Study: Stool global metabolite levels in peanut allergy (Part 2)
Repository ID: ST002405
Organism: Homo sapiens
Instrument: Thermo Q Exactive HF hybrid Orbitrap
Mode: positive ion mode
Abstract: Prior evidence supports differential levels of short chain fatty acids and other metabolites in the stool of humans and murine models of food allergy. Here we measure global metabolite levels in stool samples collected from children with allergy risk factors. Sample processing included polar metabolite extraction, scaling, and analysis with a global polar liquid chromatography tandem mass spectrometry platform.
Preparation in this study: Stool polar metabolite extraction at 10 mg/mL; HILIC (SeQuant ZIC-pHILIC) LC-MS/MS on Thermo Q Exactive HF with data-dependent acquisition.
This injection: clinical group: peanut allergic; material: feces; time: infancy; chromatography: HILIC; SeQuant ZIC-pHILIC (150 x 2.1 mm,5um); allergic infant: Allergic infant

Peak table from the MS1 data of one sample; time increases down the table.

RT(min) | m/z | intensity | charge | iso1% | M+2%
10.48 | 180.0872 | 2.6e5 | - | - | -
10.48 | 358.1361 | 1.8e5 | 1 | 22 | -
10.48 | 300.3422 | 1.6e5 | - | - | -
10.48 | 363.0878 | 1.4e5 | - | - | -
10.48 | 311.1152 | 1.3e5 | - | - | -
10.48 | 274.0907 | 1.0e5 | - | - | -
10.50 | 258.1109 | 7.3e5 | 1 | 7 | -
10.50 | 90.0407 | 6.0e5 | 1 | 6 | -
10.50 | 332.0966 | 2.9e5 | - | - | -
10.50 | 358.1327 | 2.3e5 | 1 | 17 | -
10.50 | 301.1443 | 1.6e5 | - | - | -
10.50 | 292.1013 | 1.5e5 | - | - | -
10.50 | 90.0645 | 1.4e5 | - | - | -
10.50 | 399.1598 | 1.4e5 | - | - | -
10.50 | 397.1436 | 1.3e5 | 1 | 28 | -
10.52 | 89.8531 | 1.4e5 | - | - | -
10.52 | 90.2590 | 1.2e5 | - | - | -
10.52 | 274.0935 | 1.1e5 | - | - | -
10.54 | 234.1179 | 1.3e5 | - | - | -
10.56 | 258.1093 | 6.7e5 | - | - | -
10.56 | 91.0526 | 3.0e5 | - | - | -
10.56 | 231.1442 | 2.4e5 | - | - | -
10.56 | 242.0894 | 1.7e5 | - | - | -
10.56 | 368.1223 | 1.7e5 | - | - | -
10.56 | 100.0763 | 1.6e5 | - | - | -
10.56 | 175.0222 | 1.5e5 | - | - | -
10.56 | 368.1185 | 1.4e5 | - | - | -
10.56 | 301.1414 | 1.4e5 | - | - | -
10.59 | 274.1412 | 1.3e5 | 1 | 25 | -
10.59 | 397.1476 | 1.3e5 | 1 | 27 | -
10.59 | 242.0872 | 1.1e5 | - | - | -
10.59 | 255.0938 | 1.0e5 | - | - | -
10.61 | 312.1275 | 1.1e5 | - | - | -
10.61 | 90.0248 | 1.1e5 | - | - | -
10.63 | 90.0712 | 7.3e5 | - | - | -
10.63 | 90.0405 | 6.5e5 | - | - | -
10.63 | 260.1618 | 2.5e5 | 1 | 15 | -
10.63 | 86.0607 | 2.3e5 | - | - | -
10.63 | 147.1215 | 2.1e5 | - | - | -
10.63 | 88.0765 | 1.7e5 | - | - | -
